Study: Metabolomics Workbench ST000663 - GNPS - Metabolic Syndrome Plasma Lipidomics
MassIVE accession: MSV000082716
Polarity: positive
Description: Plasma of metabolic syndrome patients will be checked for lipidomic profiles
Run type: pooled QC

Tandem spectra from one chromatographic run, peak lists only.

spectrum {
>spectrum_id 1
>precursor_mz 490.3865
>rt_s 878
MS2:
88.1146:11, 100.1124:44, 102.1291:3, 342.0108:5, 371.2410:100,
410.3503:3, 455.3342:6, 473.2654:8, 473.3060:5
}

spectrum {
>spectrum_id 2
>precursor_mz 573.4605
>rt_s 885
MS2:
59.0630:32, 183.1912:3, 183.2015:3, 267.9991:3, 269.9758:3,
339.0272:4, 453.3240:3, 455.2161:4, 469.0017:6, 471.1896:4,
487.1566:3, 493.2608:4, 511.1519:4, 513.1401:6, 513.1655:10,
513.1882:4, 513.2273:9, 513.2682:5, 538.4846:3, 556.3333:8,
556.4248:3, 573.4611:100
}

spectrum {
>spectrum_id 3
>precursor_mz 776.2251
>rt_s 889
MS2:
223.0640:5, 266.9960:3, 281.0496:13, 297.0841:5, 299.0640:2,
341.0182:12, 355.0703:29, 359.0306:2, 371.1008:36, 389.1141:3,
415.0357:3, 429.0868:18, 445.1164:21, 503.1099:13, 519.1324:2,
715.9993:2, 741.2038:10, 776.2318:100
}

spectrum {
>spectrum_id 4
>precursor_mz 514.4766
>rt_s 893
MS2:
88.1128:100, 102.1284:4, 289.9688:8, 391.2837:4, 413.2516:5,
454.2451:4, 497.3232:4, 514.4795:72
}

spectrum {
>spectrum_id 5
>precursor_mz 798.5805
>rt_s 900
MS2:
149.0236:18, 167.0338:7, 261.1458:3, 279.1596:7, 391.2834:100,
408.3043:3, 798.5883:11
}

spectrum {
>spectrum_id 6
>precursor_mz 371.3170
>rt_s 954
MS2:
59.0626:9, 88.1136:8, 101.0602:4, 102.1263:4, 107.9668:4,
129.0557:12, 164.9536:4, 166.9525:28, 184.9634:8, 194.9589:13,
266.9784:15, 268.2630:9, 268.9768:100, 311.1217:7, 354.2096:8,
354.3699:5
}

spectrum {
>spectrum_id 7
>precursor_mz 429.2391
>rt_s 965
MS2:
88.1142:9, 102.1281:6, 103.1286:4, 311.1291:1, 324.9895:6,
325.0236:4, 341.0099:3, 369.1885:6, 371.1653:4, 383.3268:9,
393.2137:4, 429.2383:100
}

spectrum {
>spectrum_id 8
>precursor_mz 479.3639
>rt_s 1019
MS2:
88.1132:100, 89.1164:23
}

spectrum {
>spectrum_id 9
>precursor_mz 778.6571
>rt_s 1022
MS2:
221.0474:12, 237.0420:9, 461.2915:4, 473.3279:16, 479.3035:4,
489.3241:4, 491.3382:20, 507.3326:4, 725.6089:5, 731.5861:5,
743.6198:100, 760.6462:4, 761.6295:30, 778.6569:99
}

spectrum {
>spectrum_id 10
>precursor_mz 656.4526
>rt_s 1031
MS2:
281.0127:13, 297.0103:10, 299.0259:6, 309.0461:45, 325.0421:10,
327.0549:26, 337.0729:7, 355.0837:4, 383.3176:4, 411.3457:3,
413.2719:3, 439.3788:18, 549.2913:16, 579.3404:18, 591.3755:90,
596.2477:5, 609.3834:18, 621.4241:27, 639.4313:33, 656.4550:100
}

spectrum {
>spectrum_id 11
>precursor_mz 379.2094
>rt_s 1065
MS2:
88.1166:5, 149.0225:19, 172.9424:15, 196.9450:4, 214.9539:100,
216.9500:4, 232.9618:21, 256.9637:27, 257.0020:13, 258.9633:44,
274.9803:7, 275.0127:19, 276.9547:5, 276.9801:11, 277.0177:5,
300.8862:7, 318.9342:3, 318.9749:14, 337.0169:5
}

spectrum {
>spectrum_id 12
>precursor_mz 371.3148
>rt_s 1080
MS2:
59.0634:35, 101.0613:10, 129.0535:19, 166.9476:30, 184.9626:15,
194.9570:9, 250.9730:9, 251.1110:7, 259.1820:18, 266.9781:25,
266.9978:11, 268.2655:7, 268.9807:100, 285.8934:7, 311.0257:8,
326.2180:14, 336.2299:14, 354.1872:8, 354.2094:41, 354.3336:14,
354.3540:39, 371.3119:44
}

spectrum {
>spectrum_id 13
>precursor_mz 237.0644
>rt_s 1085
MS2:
54.9872:3, 71.9566:3, 98.9756:100, 99.0113:3, 116.9681:22,
116.9845:6, 134.9798:4, 158.9950:50, 159.0323:19, 177.0076:12,
177.0414:5, 195.0349:20, 219.0196:5, 219.0519:10, 219.0901:4
}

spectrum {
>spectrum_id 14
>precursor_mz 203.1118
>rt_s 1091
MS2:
82.9989:70, 98.9797:5, 101.0088:100, 101.9475:7, 111.0052:7,
119.0178:28, 125.0215:5, 143.0201:22, 143.0382:6, 143.0547:41,
161.0304:10, 161.0650:30, 161.9707:4, 170.1088:4, 186.0872:3,
186.1123:5
}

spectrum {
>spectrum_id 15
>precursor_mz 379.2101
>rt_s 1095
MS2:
149.0237:6, 154.9325:5, 172.9428:22, 186.9305:6, 196.9436:7,
198.9590:6, 214.8624:4, 214.9537:100, 216.9544:11, 232.9628:17,
256.9622:27, 257.0022:12, 258.9462:13, 258.9677:15, 274.9778:9,
275.0136:8, 276.9618:20, 318.9677:3, 319.0017:15, 335.0355:3,
337.0047:5, 379.2075:6
}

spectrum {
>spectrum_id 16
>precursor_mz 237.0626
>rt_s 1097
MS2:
54.9878:4, 71.9520:5, 98.9759:100, 116.9677:12, 116.9833:6,
158.9964:63, 159.0335:26, 177.0078:19, 177.0452:6, 195.0330:12,
219.0184:5, 219.0571:15
}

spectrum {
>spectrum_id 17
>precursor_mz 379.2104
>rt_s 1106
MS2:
98.9800:4, 149.0237:10, 154.9333:7, 172.9425:11, 196.9435:5,
198.9591:4, 214.9541:100, 214.9890:4, 230.9000:3, 232.9642:22,
256.9646:23, 257.0006:8, 258.9443:8, 258.9635:12, 274.9756:7,
275.0119:10, 276.9629:13, 318.9637:4, 319.0050:3
}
